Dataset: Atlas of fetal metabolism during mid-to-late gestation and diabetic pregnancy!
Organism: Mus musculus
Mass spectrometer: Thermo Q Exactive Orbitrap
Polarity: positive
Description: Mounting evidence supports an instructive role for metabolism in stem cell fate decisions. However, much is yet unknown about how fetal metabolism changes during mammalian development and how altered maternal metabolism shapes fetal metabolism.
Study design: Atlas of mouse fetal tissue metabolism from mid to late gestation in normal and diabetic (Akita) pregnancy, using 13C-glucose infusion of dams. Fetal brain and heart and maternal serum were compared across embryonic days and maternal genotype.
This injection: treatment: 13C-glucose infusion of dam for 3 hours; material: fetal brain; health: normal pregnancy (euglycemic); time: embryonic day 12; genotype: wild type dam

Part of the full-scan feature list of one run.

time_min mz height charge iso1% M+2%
14.86 103.0866 5.8e3 - - -
14.86 213.0634 5.1e3 - - -
14.86 118.0902 5.0e3 - - -
14.86 104.0741 5.0e3 - - -
14.86 149.0591 3.9e3 - - -
14.91 136.9456 6.0e3 - - -
14.91 220.1765 5.0e3 - - -
14.91 170.1280 4.8e3 - - -
14.97 221.0158 1.2e4 - - -
14.97 277.0933 1.1e4 - - -
14.97 335.1556 7.5e3 - - -
14.97 169.0463 4.9e3 - - -
14.97 227.1990 4.6e3 - - -
15.03 274.0554 1.9e4 - - -
15.03 197.0080 9.9e3 - - -
15.03 156.9898 5.2e3 - - -
15.03 84.0446 4.2e3 - - -
15.09 321.9112 5.5e3 - - -
15.09 195.9732 4.8e3 - - -
15.09 150.0260 4.4e3 - - -
15.15 262.1227 4.8e3 - - -
15.21 212.0709 1.7e4 - - -
15.21 240.9967 4.7e3 - - -
15.21 218.1011 4.2e3 - - -
15.26 280.9822 1.0e4 - - -
15.32 118.0816 4.8e3 - - -
15.32 318.9369 4.1e3 - - -
15.44 432.8846 8.6e3 - - -
15.44 201.1226 5.8e3 - - -
15.44 118.0903 4.5e3 - - -
15.44 137.9796 4.4e3 - - -
15.50 122.0059 3.9e4 - - -
15.50 212.0792 1.9e4 - - -
15.50 124.0406 9.7e3 - - -
15.50 120.1016 8.0e3 - - -
15.50 251.0531 7.7e3 - - -
15.50 145.1077 6.0e3 - - -
15.50 223.9851 4.8e3 - - -
15.50 445.1623 4.4e3 - - -
15.55 212.1197 1.1e4 - - -
15.55 261.1581 3.9e3 - - -
15.61 187.9441 4.8e3 - - -
15.61 104.0742 4.4e3 - - -
15.61 227.1377 4.2e3 - - -
15.67 112.0755 5.8e3 - - -
15.67 82.0139 5.8e3 - - -
15.73 212.1259 6.0e4 - - -
15.73 284.2931 9.4e3 - - -
15.73 445.0526 6.3e3 - - -
15.73 313.9319 4.6e3 - - -
15.73 141.0651 4.5e3 - - -
15.73 91.0538 4.5e3 - - -
15.79 193.0939 7.1e4 - - -
15.79 261.1195 4.2e4 - - -
15.79 209.0679 4.2e4 - - -
15.79 545.9959 8.1e3 - - -
15.79 275.9765 7.9e3 - - -
15.79 139.1111 5.7e3 - - -
15.79 541.0402 5.5e3 - - -
15.79 169.0964 3.8e3 - - -
15.84 174.1481 5.4e3 - - -
15.84 253.1461 4.7e3 - - -
15.90 280.2618 3.5e4 - - -
15.90 212.0489 1.2e4 - - -
15.90 403.9355 9.0e3 - - -
15.90 340.0391 4.8e3 - - -
15.90 257.0982 4.1e3 - - -
15.96 212.0603 6.6e4 - - -
15.96 373.9429 1.5e4 - - -
15.96 124.0416 8.7e3 - - -
15.96 437.9224 7.9e3 - - -
15.96 143.0478 6.9e3 - - -
15.96 384.2188 5.3e3 - - -
15.96 152.0699 4.6e3 - - -
16.02 212.1766 4.5e4 - - -
16.02 378.8984 2.0e4 - - -
16.02 452.8783 1.0e4 - - -
16.02 190.1430 7.5e3 - - -
16.02 454.8669 6.7e3 - - -
16.02 331.9424 6.4e3 - - -
16.02 118.1202 6.2e3 - - -
16.02 352.9352 6.0e3 - - -
16.02 194.0973 5.4e3 - - -
16.02 167.0462 4.6e3 - - -
16.02 299.2563 4.3e3 - - -
16.07 128.0814 5.5e3 - - -
16.07 244.2256 5.2e3 - - -
16.07 220.1765 4.8e3 - - -
16.07 121.9727 4.8e3 - - -
16.07 182.1167 4.5e3 - - -
16.07 116.1067 4.2e3 - - -
16.13 212.1744 4.6e4 - - -
16.13 257.9660 8.6e3 - - -
16.13 153.0500 4.9e3 - - -
16.13 135.0798 4.6e3 - - -
16.19 212.1289 5.9e4 1 8 -
16.19 240.0468 8.4e3 - - -
16.19 104.0423 4.9e3 - - -
16.19 318.9369 4.4e3 - - -
16.25 198.0000 3.8e4 - - -
